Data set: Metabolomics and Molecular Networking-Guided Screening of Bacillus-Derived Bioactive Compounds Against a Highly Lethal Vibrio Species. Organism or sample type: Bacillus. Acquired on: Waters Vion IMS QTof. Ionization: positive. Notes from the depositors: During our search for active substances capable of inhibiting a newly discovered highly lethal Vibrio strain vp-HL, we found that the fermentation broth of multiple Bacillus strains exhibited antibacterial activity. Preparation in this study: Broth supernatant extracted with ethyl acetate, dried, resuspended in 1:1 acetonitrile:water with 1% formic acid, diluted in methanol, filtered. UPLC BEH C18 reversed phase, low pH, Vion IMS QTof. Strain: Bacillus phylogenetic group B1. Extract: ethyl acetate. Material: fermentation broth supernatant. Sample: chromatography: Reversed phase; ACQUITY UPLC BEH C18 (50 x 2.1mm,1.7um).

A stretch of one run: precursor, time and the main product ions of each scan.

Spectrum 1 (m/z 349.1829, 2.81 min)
<mass_to_charge>349.1835</mass_to_charge>
<abundance>100.0</abundance>

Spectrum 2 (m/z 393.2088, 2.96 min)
<mass_to_charge>393.2088</mass_to_charge>
<abundance>100.0</abundance>

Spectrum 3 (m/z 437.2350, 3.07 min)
<mass_to_charge>437.2352</mass_to_charge>
<abundance>100.0</abundance>

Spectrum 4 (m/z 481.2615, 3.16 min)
<mass_to_charge>481.2614</mass_to_charge>
<abundance>100.0</abundance>

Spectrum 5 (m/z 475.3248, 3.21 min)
<mass_to_charge>322.2495 435.3327 453.3427 475.3248</mass_to_charge>
<abundance>2.3 1.8 2.4 100.0</abundance>

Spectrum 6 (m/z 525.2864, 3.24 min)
<mass_to_charge>435.3327 525.2876</mass_to_charge>
<abundance>2.2 100.0</abundance>

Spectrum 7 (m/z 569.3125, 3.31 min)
<mass_to_charge>569.3132</mass_to_charge>
<abundance>100.0</abundance>

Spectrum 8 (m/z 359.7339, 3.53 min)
<mass_to_charge>228.1567 247.1120 265.1237 342.1866</mass_to_charge>
<abundance>90.1 100.0 95.8 87.8</abundance>

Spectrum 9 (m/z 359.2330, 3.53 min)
<mass_to_charge>228.1567 247.1120 265.1237 342.1866</mass_to_charge>
<abundance>90.1 100.0 95.8 87.8</abundance>

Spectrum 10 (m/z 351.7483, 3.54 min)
<mass_to_charge>96.0813 209.1651 227.1755 228.1567 247.1120 265.1237 322.2491 342.1866</mass_to_charge>
<abundance>40.4 100.0 35.4 22.8 25.3 24.2 25.5 22.2</abundance>

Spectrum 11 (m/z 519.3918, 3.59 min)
<mass_to_charge>228.1606 435.3323</mass_to_charge>
<abundance>100.0 45.5</abundance>

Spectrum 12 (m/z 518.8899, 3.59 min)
<mass_to_charge>228.1606 435.3323</mass_to_charge>
<abundance>100.0 45.5</abundance>

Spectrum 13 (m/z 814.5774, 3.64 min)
<mass_to_charge>661.5028 774.5862 792.5956 814.5775</mass_to_charge>
<abundance>0.7 4.9 17.6 100.0</abundance>

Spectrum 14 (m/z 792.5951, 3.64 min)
<mass_to_charge>322.2483 435.3334 548.4188 661.5028 662.5034 774.5545 774.5862 792.5956</mass_to_charge>
<abundance>2.1 1.6 2.6 3.9 1.3 0.7 27.9 100.0</abundance>

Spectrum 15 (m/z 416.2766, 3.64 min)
<mass_to_charge>152.0385 228.1544 237.1454 247.1120 249.1461 264.1385 265.1219 285.1818 293.6869 294.1856 326.2038 342.1858 343.2339 350.2287 359.2108 360.1975 361.2482 376.1694 377.2219 378.2074 406.7709 407.2695 416.2741</mass_to_charge>
<abundance>34.1 60.9 85.5 42.8 77.1 43.8 92.9 22.6 71.8 23.1 29.1 56.2 21.2 34.2 21.9 100.0 21.1 34.7 44.6 89.0 36.2 22.2 44.7</abundance>

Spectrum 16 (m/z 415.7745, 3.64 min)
<mass_to_charge>152.0385 228.1544 237.1454 247.1120 249.1461 264.1385 265.1219 285.1818 293.6869 294.1856 326.2038 342.1858 343.2339 350.2287 359.2108 360.1975 361.2482 376.1694 377.2219 378.2074 406.7709 407.2695 415.7745</mass_to_charge>
<abundance>34.1 60.9 85.5 42.8 77.1 43.8 92.9 22.6 71.8 23.1 29.1 56.2 21.2 34.2 21.9 100.0 21.1 34.7 44.6 89.0 36.2 22.2 94.4</abundance>

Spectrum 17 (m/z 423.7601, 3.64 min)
<mass_to_charge>152.0385 166.1600 228.1544 237.1454 247.1120 249.1461 264.1385 265.1219 285.1818 293.6869 294.1856 326.2038 342.1858 343.2339 344.2168 350.2287 359.2108 360.1975 361.2482 376.1694 377.2219 378.2074 406.7709 407.2695 415.7745 416.2741</mass_to_charge>
<abundance>34.1 29.6 60.9 85.5 42.8 77.1 43.8 92.9 22.6 71.8 23.1 29.1 56.2 21.2 53.6 34.2 21.9 100.0 21.1 34.7 44.6 89.0 36.2 22.2 94.4 44.7</abundance>

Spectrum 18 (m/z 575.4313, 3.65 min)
<mass_to_charge>209.1652 228.1596 323.2516 339.2754 341.2439 418.7817 435.3333 453.3465 520.8763 521.3628 529.8787 565.4429 566.4289</mass_to_charge>
<abundance>51.4 70.8 24.3 32.5 43.6 100.0 40.3 47.2 16.1 24.2 40.5 53.4 65.1</abundance>

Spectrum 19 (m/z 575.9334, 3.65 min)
<mass_to_charge>209.1652 228.1596 323.2516 339.2754 341.2439 418.7817 435.3333 453.3465 520.8763 521.3628 529.8787 565.4429 566.4289</mass_to_charge>
<abundance>51.4 70.8 24.3 32.5 43.6 100.0 40.3 47.2 16.1 24.2 40.5 53.4 65.1</abundance>

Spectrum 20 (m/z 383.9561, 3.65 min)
<mass_to_charge>323.2516</mass_to_charge>
<abundance>100.0</abundance>

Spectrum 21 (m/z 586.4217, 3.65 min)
<mass_to_charge>209.1652 228.1596 339.2754 340.2598 341.2439 418.7817 419.2823 435.3333 453.3465 520.8763 521.3628 529.8787 565.4429 566.4289 577.4124 586.4256</mass_to_charge>
<abundance>36.1 49.8 22.9 25.7 30.6 70.3 38.2 28.3 33.2 11.3 17.0 28.5 37.6 45.8 15.5 100.0</abundance>

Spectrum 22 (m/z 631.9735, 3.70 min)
<mass_to_charge>475.8254</mass_to_charge>
<abundance>100.0</abundance>

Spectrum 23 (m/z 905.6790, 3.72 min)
<mass_to_charge>887.6642 905.6797</mass_to_charge>
<abundance>9.9 100.0</abundance>

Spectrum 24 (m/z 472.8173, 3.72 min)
<mass_to_charge>237.1430 293.6844 294.1872 344.2164 350.2276 350.7286 360.1947 378.2079 406.7687 463.3120 463.8121 464.3290 472.8179</mass_to_charge>
<abundance>29.1 38.5 14.7 17.5 21.7 14.0 19.6 28.9 15.2 40.0 22.9 17.0 100.0</abundance>

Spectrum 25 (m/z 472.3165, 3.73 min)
<mass_to_charge>237.1430 293.6844 294.1872 344.2164 350.2276 350.7286 360.1947 378.2079 406.7687 463.3120 463.8121 464.3290 472.3160</mass_to_charge>
<abundance>17.4 23.1 8.8 10.4 13.0 8.4 11.7 17.3 9.1 23.9 13.7 10.2 100.0</abundance>

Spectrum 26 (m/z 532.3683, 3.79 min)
<mass_to_charge>209.1649 227.1760 228.1600 321.2655 322.2488 339.2743 340.2589 341.2435 434.3480 435.3341 436.3256 452.3592 453.3443 454.3345 455.3277 521.3755 532.3670</mass_to_charge>
<abundance>72.6 31.3 51.9 15.0 100.0 25.8 27.7 58.5 16.3 51.6 25.8 38.0 28.1 14.9 10.6 18.6 82.8</abundance>

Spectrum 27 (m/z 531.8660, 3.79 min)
<mass_to_charge>209.1649 227.1760 228.1600 321.2655 322.2488 339.2743 340.2589 341.2435 434.3480 435.3341 436.3256 452.3592 453.3443 454.3345 455.3277 521.3755 531.8663</mass_to_charge>
<abundance>46.4 20.0 33.2 9.6 63.9 16.5 17.7 37.4 10.4 33.0 16.5 24.2 17.9 9.5 6.7 11.9 100.0</abundance>

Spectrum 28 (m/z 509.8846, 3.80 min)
<mass_to_charge>209.1649 227.1760 228.1600 321.2655 322.2488 339.2743 340.2589 341.2435 434.3480 435.3341 436.3256 452.3592 453.3443 454.3345 455.3277</mass_to_charge>
<abundance>72.7 31.3 51.9 15.0 100.0 25.8 27.7 58.5 16.3 51.6 25.8 38.0 28.1 14.9 10.6</abundance>

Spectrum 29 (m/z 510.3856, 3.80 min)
<mass_to_charge>209.1649 227.1760 228.1600 321.2655 322.2488 339.2743 340.2589 341.2435 434.3480 435.3341 436.3256 452.3592 453.3443 454.3345 455.3277</mass_to_charge>
<abundance>72.7 31.3 51.9 15.0 100.0 25.8 27.7 58.5 16.3 51.6 25.8 38.0 28.1 14.9 10.6</abundance>

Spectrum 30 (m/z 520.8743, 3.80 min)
<mass_to_charge>209.1649 227.1760 228.1600 321.2655 322.2488 339.2743 340.2589 434.3480 435.3341 436.3256 452.3592 453.3443 454.3345 455.3277</mass_to_charge>
<abundance>72.7 31.3 51.9 15.0 100.0 25.8 27.7 16.3 51.6 25.8 38.0 28.1 14.9 10.6</abundance>

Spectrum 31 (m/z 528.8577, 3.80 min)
<mass_to_charge>519.8526 528.8582</mass_to_charge>
<abundance>9.7 100.0</abundance>

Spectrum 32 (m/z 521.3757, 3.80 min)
<mass_to_charge>209.1649 227.1760 228.1600 321.2655 322.2488 339.2743 340.2589 434.3480 435.3341 436.3256 452.3592 453.3443 454.3345 455.3277</mass_to_charge>
<abundance>72.7 31.3 51.9 15.0 100.0 25.8 27.7 16.3 51.6 25.8 38.0 28.1 14.9 10.6</abundance>

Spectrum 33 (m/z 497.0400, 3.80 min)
<mass_to_charge>452.3593 454.3305</mass_to_charge>
<abundance>98.8 100.0</abundance>

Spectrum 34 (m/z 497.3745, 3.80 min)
<mass_to_charge>452.3593 454.3305</mass_to_charge>
<abundance>98.8 100.0</abundance>

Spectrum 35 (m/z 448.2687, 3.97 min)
<mass_to_charge>448.2693</mass_to_charge>
<abundance>100.0</abundance>

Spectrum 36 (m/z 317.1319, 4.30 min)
<mass_to_charge>151.0330</mass_to_charge>
<abundance>100.0</abundance>

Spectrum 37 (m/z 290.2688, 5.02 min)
<mass_to_charge>228.2321</mass_to_charge>
<abundance>100.0</abundance>

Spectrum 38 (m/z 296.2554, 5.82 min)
<mass_to_charge>274.2744</mass_to_charge>
<abundance>100.0</abundance>

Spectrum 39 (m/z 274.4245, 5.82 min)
<mass_to_charge>274.2744</mass_to_charge>
<abundance>100.0</abundance>

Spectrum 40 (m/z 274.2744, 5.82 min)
<mass_to_charge>274.2744</mass_to_charge>
<abundance>100.0</abundance>
